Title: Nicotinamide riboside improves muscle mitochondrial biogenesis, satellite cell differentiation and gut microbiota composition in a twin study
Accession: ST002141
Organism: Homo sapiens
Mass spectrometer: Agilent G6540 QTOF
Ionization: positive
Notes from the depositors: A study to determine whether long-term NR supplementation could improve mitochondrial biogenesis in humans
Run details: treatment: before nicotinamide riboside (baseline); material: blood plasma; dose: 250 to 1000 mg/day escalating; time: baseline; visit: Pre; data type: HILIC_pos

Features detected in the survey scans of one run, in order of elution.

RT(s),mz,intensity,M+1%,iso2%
118,508.283,4.8e2,-,-
118,196.126,4.6e2,-,-
118,617.185,4.4e2,-,-
118,327.200,4.0e2,-,-
118,178.160,3.9e2,-,-
119,227.175,1.2e3,-,-
119,228.231,4.9e2,-,-
119,280.239,4.9e2,-,-
119,277.199,4.5e2,-,-
119,408.181,4.1e2,-,-
120,571.179,1.9e3,27,-
120,1027.578,1.8e3,65,31
120,351.329,7.2e2,-,-
120,615.181,5.2e2,-,-
120,625.208,5.1e2,-,-
120,365.346,5.0e2,-,-
120,283.172,4.5e2,-,-
120,206.114,4.2e2,-,-
120,783.570,3.9e2,-,-
120,548.332,1.8e3,43,-
120,531.187,1.5e3,-,-
120,550.285,9.4e2,-,-
120,1049.565,8.0e2,54,-
120,174.124,5.8e2,-,-
120,381.340,5.2e2,-,-
120,587.156,4.2e2,-,-
121,601.265,1.4e3,47,-
121,1003.580,1.1e3,75,-
121,1025.559,5.2e2,-,-
121,568.338,3.8e2,-,-
121,243.134,2.3e3,15,-
121,540.248,8.6e2,36,-
121,453.349,4.3e2,-,-
121,710.206,4.2e2,-,-
122,312.157,7.1e2,-,-
122,615.486,6.7e2,-,-
122,229.198,6.4e2,-,-
122,378.323,5.4e2,-,-
122,300.205,4.9e2,-,-
122,272.232,4.7e2,-,-
122,232.156,4.7e2,-,-
122,781.557,4.2e2,-,-
122,601.217,3.8e2,-,-
123,534.316,2.5e3,39,-
123,1005.590,5.7e2,48,-
123,679.509,5.4e2,-,-
123,385.349,4.9e2,-,-
123,319.283,4.2e2,-,-
123,186.113,2.2e3,-,-
123,128.071,1.1e3,-,-
123,288.179,5.3e2,-,-
123,520.279,5.2e2,-,-
123,290.286,4.9e2,-,-
123,498.401,4.3e2,-,-
124,527.434,1.3e3,-,-
124,257.222,7.4e2,-,-
124,109.076,6.4e2,-,-
124,316.321,6.2e2,-,-
124,498.346,6.2e2,-,-
124,391.287,5.1e2,-,-
124,344.228,4.1e2,-,-
125,961.625,7.5e2,-,-
125,983.609,6.5e2,55,-
125,536.334,5.8e2,-,-
125,180.102,4.9e2,-,-
125,251.156,4.2e2,-,-
125,981.595,9.5e2,47,-
125,979.578,7.2e2,49,-
125,322.284,6.6e2,-,-
125,112.050,5.8e2,-,-
125,1001.564,4.6e2,-,-
125,296.161,4.0e2,-,-
126,378.177,8.4e2,-,-
126,247.109,6.6e2,-,-
126,518.266,6.6e2,-,-
126,959.611,6.0e2,-,-
126,538.236,5.1e2,-,-
126,248.092,1.1e3,-,-
126,147.076,6.0e2,-,-
126,256.264,5.2e2,-,-
126,172.097,4.7e2,-,-
126,404.145,3.8e2,-,-
127,563.249,7.9e2,43,-
127,558.291,6.4e2,-,-
127,168.122,5.4e2,-,-
127,391.341,5.4e2,-,-
127,129.065,4.8e2,-,-
128,126.066,1.3e3,-,-
128,210.159,5.7e2,-,-
128,659.511,4.4e2,-,-
128,274.164,6.9e2,-,-
128,330.098,4.5e2,-,-
129,468.309,9.0e2,46,-
129,322.287,8.0e2,-,-
129,615.490,6.4e2,-,-
129,378.328,4.8e2,-,-
129,312.159,4.8e2,-,-
129,515.411,4.7e2,-,-
129,585.478,4.6e2,-,-
129,90.935,4.4e2,-,-
129,364.144,4.2e2,-,-
129,298.114,1.9e3,-,-
129,955.580,1.4e3,45,-
129,977.562,1.1e3,48,-
129,516.249,9.8e2,-,-
129,224.128,6.1e2,-,-
129,226.180,5.7e2,-,-
129,251.184,5.6e2,-,-
129,349.296,4.6e2,-,-
129,145.076,4.2e2,-,-
129,107.070,3.9e2,-,-
130,333.146,1.7e3,-,-
130,439.382,1.5e3,30,-
130,198.158,6.2e2,-,-
130,309.298,6.0e2,-,-
130,227.154,6.0e2,-,-
130,378.324,5.3e2,-,-
130,498.318,5.0e2,-,-
131,515.320,1.5e3,18,-
131,697.340,1.4e3,50,-
131,285.298,9.0e2,-,-
131,166.074,6.3e2,-,-
131,195.148,6.0e2,-,-
131,334.144,5.7e2,-,-
131,214.183,5.6e2,-,-
131,243.206,5.4e2,-,-
131,577.209,5.0e2,-,-
131,568.339,4.1e2,-,-
131,396.362,4.0e2,-,-
131,364.306,4.3e2,-,-
132,381.342,6.9e2,-,-
132,237.233,6.4e2,-,-
132,156.114,5.2e2,-,-
132,953.567,4.4e2,-,-
132,181.169,4.2e2,-,-
132,245.186,1.2e3,-,-
132,244.191,1.1e3,-,-
132,230.139,8.7e2,-,-
132,318.179,6.8e2,-,-
132,492.245,5.2e2,-,-
132,659.515,4.1e2,-,-
132,312.155,4.1e2,-,-
132,365.348,3.9e2,-,-
133,498.258,1.3e3,23,-
133,907.579,5.8e2,58,-
133,541.448,4.9e2,-,-
133,111.091,4.4e2,-,-
134,332.206,1.2e3,-,-
134,226.182,6.2e2,-,-
134,145.104,3.8e2,-,-
134,322.282,5.4e2,-,-
134,347.316,5.1e2,-,-
134,229.196,4.2e2,-,-
135,336.316,9.9e2,-,-
135,359.125,6.9e2,-,-
135,272.237,5.4e2,-,-
136,452.280,1.0e3,-,-
136,513.418,8.4e2,-,-
136,391.344,6.8e2,-,-
136,195.185,6.0e2,-,-
136,251.151,4.8e2,-,-
136,200.139,3.8e2,-,-
136,325.199,3.8e2,-,-
136,482.326,2.0e3,44,-
136,296.149,1.7e3,-,-
136,271.092,1.7e3,-,-
136,289.293,4.9e2,-,-
136,523.354,4.7e2,-,-
136,474.258,4.1e2,-,-
136,472.373,3.9e2,-,-
136,256.174,3.9e2,-,-
137,658.360,1.8e3,39,-
137,90.091,1.4e3,-,-
137,391.283,6.6e2,-,-
137,199.133,5.4e2,-,-
137,696.316,5.1e2,-,-
137,299.140,2.4e3,32,-
137,266.222,8.5e2,-,-
137,557.445,7.1e2,-,-
137,159.067,4.7e2,-,-
137,213.141,3.8e2,-,-
138,142.096,6.6e2,-,-
139,386.126,4.4e2,-,-
139,153.138,4.2e2,-,-
139,309.302,4.1e2,-,-
139,172.099,4.1e2,-,-
139,312.157,6.9e2,-,-
139,585.472,4.2e2,-,-
139,330.190,4.0e2,-,-
140,466.300,1.9e3,44,-
140,171.149,6.4e2,-,-
140,234.096,4.5e2,-,-
140,186.124,4.2e2,-,-
140,645.501,3.9e2,-,-
140,116.081,8.6e2,-,-
140,644.498,5.6e2,-,-
140,277.197,5.1e2,-,-
140,222.112,4.6e2,-,-
140,301.120,4.3e2,-,-
140,123.056,3.8e2,-,-
141,409.371,8.0e2,-,-
141,279.157,4.2e2,-,-
142,512.416,2.1e3,-,-
142,311.314,9.8e2,-,-
142,484.305,6.8e2,-,-
142,425.364,6.2e2,-,-
142,158.963,5.7e2,-,-
142,157.172,5.1e2,-,-
142,131.162,4.6e2,-,-
142,544.334,4.3e2,-,-
142,256.263,4.0e2,-,-
142,483.408,1.5e3,26,-
142,333.300,8.9e2,-,-
142,158.067,3.8e2,-,-
143,660.374,6.1e2,-,-
143,193.143,4.3e2,-,-
143,344.228,4.0e2,-,-
143,155.082,6.4e2,-,-
143,585.477,5.1e2,-,-
143,174.123,4.4e2,-,-
144,125.107,2.2e3,-,-
144,364.341,1.6e3,-,-
144,316.321,4.8e2,-,-
144,223.216,4.3e2,-,-
144,356.077,4.0e2,-,-
145,391.282,6.8e2,-,-
145,682.360,4.8e2,-,-
145,521.342,3.8e2,-,-
145,566.568,3.8e2,-,-
145,266.108,3.7e2,-,-
145,396.357,4.5e2,-,-
145,422.345,4.2e2,-,-
146,378.324,7.3e2,-,-
146,300.200,4.6e2,-,-
146,156.109,3.9e2,-,-
146,538.538,3.8e2,-,-
147,319.286,6.7e2,-,-
147,780.554,4.3e2,-,-
147,197.128,4.2e2,-,-
147,453.344,4.1e2,-,-
147,277.200,3.8e2,-,-
147,227.174,1.4e3,-,-
147,600.468,1.1e3,-,-
147,172.097,7.0e2,-,-
147,290.283,4.2e2,-,-
147,400.306,3.8e2,-,-
148,523.288,7.8e2,-,-
148,385.350,4.5e2,-,-
148,340.349,4.0e2,-,-
148,105.954,1.7e3,-,-
148,312.326,9.8e2,35,-
148,243.288,8.2e2,-,-
148,365.344,4.1e2,-,-
149,326.145,1.0e3,-,-
149,382.379,7.4e2,-,-
149,251.185,5.7e2,-,-
150,308.294,1.8e3,-,-
150,322.280,6.8e2,-,-
150,158.118,6.6e2,-,-
150,272.234,5.1e2,-,-
150,364.305,4.2e2,-,-
150,334.303,5.1e2,-,-
150,62.929,4.8e2,-,-
150,79.989,4.0e2,-,-
151,448.306,4.2e2,-,-
151,111.091,3.8e2,-,-
151,133.077,5.9e2,-,-
151,157.170,5.6e2,-,-
151,659.511,4.7e2,-,-
151,675.675,4.2e2,-,-
151,323.290,3.8e2,-,-
152,428.335,7.5e2,-,-
152,408.331,4.5e2,-,-
153,336.313,9.7e2,-,-
153,628.497,9.1e2,32,-
153,425.367,8.5e2,28,-
153,289.292,4.6e2,-,-
153,347.312,4.4e2,-,-
153,262.251,4.3e2,-,-
153,260.150,1.7e3,-,-
153,497.424,9.9e2,-,-
153,243.208,7.0e2,-,-
153,312.156,6.4e2,-,-
153,513.416,6.2e2,-,-
153,300.205,4.9e2,-,-
153,80.947,3.9e2,-,-
154,337.144,8.9e2,-,-
154,266.223,8.2e2,-,-
154,139.050,5.8e2,-,-
154,242.220,5.6e2,-,-
154,518.320,3.8e2,-,-
154,409.372,8.3e2,-,-
154,114.127,8.0e2,-,-
154,279.168,6.9e2,-,-
154,272.232,6.1e2,-,-
154,386.123,5.9e2,-,-
154,171.149,5.5e2,-,-
154,213.197,5.1e2,-,-
154,147.985,4.6e2,-,-
154,300.039,4.3e2,-,-
155,64.015,2.1e3,-,-
155,395.356,1.4e3,-,-
155,122.081,1.1e3,-,-
155,522.354,8.5e2,-,-
155,229.199,6.7e2,-,-
155,391.284,5.5e2,-,-
155,784.581,4.2e2,-,-
155,288.229,4.0e2,-,-
156,151.096,2.4e3,-,-
156,259.014,1.3e3,-,-
156,364.141,5.7e2,-,-
156,410.346,4.8e2,-,-
156,107.069,4.6e2,-,-
156,176.144,4.6e2,-,-
156,312.160,4.2e2,-,-
156,224.131,4.1e2,-,-
156,708.502,4.0e2,-,-
156,190.050,1.5e3,-,-
156,302.197,1.3e3,-,-
156,170.130,6.5e2,-,-
156,90.935,5.3e2,-,-
156,280.240,5.0e2,-,-
156,440.382,4.6e2,-,-
156,354.340,4.4e2,-,-
157,358.094,7.5e2,-,-
157,256.175,5.3e2,-,-
157,266.172,4.8e2,-,-
158,359.123,7.7e2,-,-
158,316.321,6.4e2,-,-
158,497.142,5.3e2,-,-
158,337.141,6.8e2,-,-
158,365.345,6.7e2,-,-
158,492.185,6.0e2,-,-
158,174.997,6.0e2,-,-
158,211.143,4.9e2,-,-
158,153.102,4.6e2,-,-
159,288.290,2.0e3,-,-
159,322.286,6.9e2,-,-
159,250.177,4.7e2,-,-
159,566.569,4.0e2,-,-
159,209.101,1.1e3,-,-
159,615.487,8.1e2,-,-
159,672.526,5.1e2,-,-
159,585.474,4.7e2,-,-
161,299.139,2.3e3,-,-
161,436.187,6.0e2,-,-
161,185.165,5.6e2,-,-
161,223.217,4.5e2,-,-
161,349.295,3.9e2,-,-
161,199.127,5.8e2,-,-
161,242.224,4.9e2,-,-
161,710.209,4.1e2,-,-
162,513.419,8.6e2,-,-
162,300.143,8.5e2,-,-
162,274.016,4.6e2,-,-
162,282.280,8.2e2,-,-
162,195.187,4.5e2,-,-
162,385.350,4.5e2,-,-
162,195.150,4.5e2,-,-
163,408.332,5.9e2,-,-
163,675.678,4.7e2,-,-
164,484.343,6.4e2,-,-
164,146.117,5.7e2,-,-
164,289.293,5.0e2,-,-
164,660.374,2.5e3,51,16
164,276.196,1.1e3,-,-
164,704.338,5.3e2,-,-
164,243.132,4.6e2,-,-
165,707.491,7.6e2,-,-
165,351.330,6.3e2,-,-
165,262.252,5.1e2,-,-
165,123.054,4.6e2,-,-
165,469.394,9.3e2,-,-
165,391.285,7.6e2,-,-
165,309.300,5.0e2,-,-
165,454.371,4.4e2,-,-
165,290.285,3.8e2,-,-
166,452.356,4.6e2,-,-
166,352.325,4.0e2,-,-
167,193.141,7.3e2,-,-
167,398.371,4.0e2,-,-
167,330.097,3.9e2,-,-
167,651.534,9.2e2,66,-
167,213.197,6.1e2,-,-
167,142.096,4.3e2,-,-
167,208.170,4.2e2,-,-
168,318.189,6.2e2,-,-
168,210.160,5.9e2,-,-
168,265.119,5.2e2,-,-
168,679.510,5.2e2,-,-
168,325.201,4.8e2,-,-
168,133.075,4.7e2,-,-
168,422.346,4.6e2,-,-
168,225.130,4.3e2,-,-
169,285.298,6.9e2,-,-
169,242.225,3.8e2,-,-
169,312.324,7.3e2,-,-
169,933.544,6.8e2,43,-
169,601.470,5.9e2,-,-
169,911.557,5.8e2,-,-
